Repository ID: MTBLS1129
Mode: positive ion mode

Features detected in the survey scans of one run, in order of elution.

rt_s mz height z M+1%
243 570.334 1.6e4 - -
243 710.171 1.4e4 - -
243 708.915 1.3e4 - -
243 710.416 1.2e4 - -
243 574.733 1.1e4 - -
243 692.408 1.1e4 - -
243 571.530 9.6e3 - -
243 938.864 9.5e3 3 116
243 567.328 8.5e3 - -
243 924.527 7.4e3 - -
243 718.681 4.8e4 - -
243 716.697 4.4e4 - -
243 579.538 4.3e4 - -
243 573.161 4.1e4 - -
243 718.430 3.8e4 2 94
243 950.240 3.5e4 3 145
243 579.336 3.2e4 - -
243 579.735 2.6e4 - -
243 574.936 2.4e4 1 44
243 589.943 1.9e4 - -
243 582.538 1.9e4 - -
243 953.876 1.9e4 - -
243 579.139 1.8e4 - -
243 719.921 1.7e4 - -
243 719.175 1.7e4 2 89
243 580.943 1.7e4 - -
243 579.937 1.7e4 - -
243 951.895 1.6e4 3 135
243 581.540 1.5e4 - -
243 566.547 1.5e4 - -
243 712.922 1.3e4 - -
243 954.211 1.2e4 - -
243 583.338 1.2e4 - -
243 576.134 1.1e4 - -
243 713.173 1.1e4 - -
243 575.535 1.1e4 - -
243 729.692 5.7e4 - -
243 963.262 5.2e4 3 153
243 965.581 5.0e4 - -
243 729.437 4.7e4 2 90
243 582.958 4.5e4 - -
243 587.762 4.5e4 - -
243 582.755 4.1e4 - -
243 964.916 4.1e4 1 60
243 728.949 4.0e4 - -
243 582.167 3.9e4 - -
243 583.160 3.7e4 - -
243 588.543 3.1e4 - -
243 577.165 2.9e4 - -
243 598.755 2.8e4 - -
243 589.745 2.3e4 - -
243 591.342 2.1e4 - -
243 588.740 1.8e4 - -
243 721.426 1.8e4 2 49
243 966.568 1.7e4 - -
243 967.236 1.6e4 - -
243 724.179 1.5e4 - -
243 968.224 1.4e4 3 139
243 592.141 1.4e4 - -
243 584.341 1.2e4 - -
243 721.675 1.2e4 - -
243 977.941 4.8e4 3 175
243 591.561 4.7e4 - -
243 585.772 4.5e4 - -
243 596.564 4.4e4 - -
243 979.594 4.3e4 3 139
243 588.141 3.4e4 1 52
243 983.232 2.9e4 - -
243 722.952 2.9e4 - -
243 587.942 2.2e4 - -
243 732.179 2.1e4 2 73
243 600.147 2.1e4 - -
243 743.684 2.0e4 - -
243 580.759 2.0e4 - -
243 734.209 2.0e4 - -
243 730.677 1.9e4 2 68
243 981.242 1.9e4 3 135
243 732.426 1.7e4 1 50
243 714.439 1.6e4 - -
243 987.609 1.5e4 - -
243 584.939 1.5e4 - -
243 592.341 1.5e4 - -
243 584.741 1.4e4 - -
243 593.143 1.2e4 - -
244 740.695 6.2e4 - -
244 594.581 6.1e4 - -
244 600.566 5.9e4 - -
244 994.930 5.5e4 - -
244 597.151 5.2e4 - -
244 590.774 5.2e4 - -
244 599.777 4.8e4 - -
244 740.947 4.4e4 - -
244 739.952 4.4e4 - -
244 596.948 4.3e4 1 43
244 597.347 4.0e4 1 51
244 590.974 3.9e4 - -
244 585.969 2.7e4 - -
244 592.546 2.7e4 1 56
244 607.356 2.7e4 - -
244 598.552 2.7e4 - -
244 604.573 2.6e4 - -
244 596.747 2.4e4 - -
244 741.933 2.3e4 - -
244 599.150 2.2e4 - -
244 741.190 2.2e4 1 74
244 745.212 2.1e4 - -
244 597.547 2.1e4 - -
244 743.429 2.0e4 - -
244 499.802 1.6e4 - -
244 593.747 1.6e4 - -
244 725.429 1.4e4 - -
244 599.576 6.3e4 - -
244 749.722 6.3e4 - -
244 992.610 6.0e4 3 152
244 605.954 5.2e4 - -
244 751.954 4.9e4 - -
244 994.267 4.4e4 1 67
244 606.155 4.2e4 - -
244 600.367 4.1e4 - -
244 599.374 3.7e4 - -
244 592.766 3.2e4 - -
244 997.899 3.1e4 - -
244 744.959 3.0e4 2 50
244 754.446 2.9e4 - -
244 601.349 2.8e4 1 49
244 605.554 2.7e4 - -
244 607.956 2.7e4 - -
244 608.954 2.4e4 - -
244 752.939 2.3e4 - -
244 998.235 2.2e4 - -
244 504.304 2.0e4 - -
244 752.689 1.9e4 - -
244 995.914 1.6e4 - -
244 601.148 1.5e4 - -
244 503.650 1.4e4 - -
244 761.966 6.0e4 2 83
244 609.172 5.4e4 - -
244 608.182 4.7e4 - -
244 605.753 4.4e4 1 38
244 513.655 4.2e4 - -
244 514.481 4.1e4 - -
244 616.162 4.0e4 - -
244 594.773 3.7e4 - -
244 511.645 3.3e4 - -
244 614.359 3.3e4 1 53
244 617.757 3.0e4 1 61
244 610.156 2.9e4 1 55
244 606.354 2.7e4 - -
244 506.315 2.6e4 - -
244 510.816 2.5e4 - -
244 506.152 2.5e4 - -
244 601.769 2.3e4 - -
244 763.696 2.1e4 2 103
244 757.202 1.8e4 - -
244 602.549 1.6e4 - -
244 609.951 1.6e4 - -
244 736.431 1.6e4 - -
244 513.002 1.4e4 - -
245 618.181 6.1e4 - -
245 618.378 5.4e4 - -
245 614.558 4.9e4 1 57
245 616.984 4.8e4 - -
245 603.580 4.6e4 - -
245 518.155 4.4e4 - -
245 614.957 4.4e4 - -
245 606.971 4.2e4 - -
245 613.361 4.1e4 - -
245 626.766 4.0e4 - -
245 766.974 3.6e4 - -
245 776.448 3.5e4 - -
245 514.650 3.4e4 - -
245 623.165 3.2e4 - -
245 625.164 3.2e4 - -
245 616.761 3.1e4 - -
245 763.207 3.1e4 - -
245 625.562 3.1e4 - -
245 513.484 3.0e4 3 88
245 515.310 3.0e4 - -
245 763.952 3.0e4 - -
245 510.651 2.9e4 - -
245 627.366 2.9e4 - -
245 518.980 2.9e4 - -
245 626.567 2.9e4 - -
245 522.155 2.8e4 - -
245 774.212 2.8e4 - -
245 615.159 2.7e4 - -
245 618.561 2.7e4 - -
245 607.171 2.4e4 - -
245 767.224 2.3e4 - -
245 611.356 2.0e4 - -
245 758.450 1.8e4 - -
245 768.459 1.8e4 - -
245 626.987 6.5e4 - -
245 520.994 6.3e4 - -
245 623.365 6.3e4 1 43
245 773.715 6.1e4 - -
245 772.975 5.6e4 - -
245 783.982 5.5e4 2 79
245 520.824 4.8e4 3 118
245 773.460 4.6e4 2 103
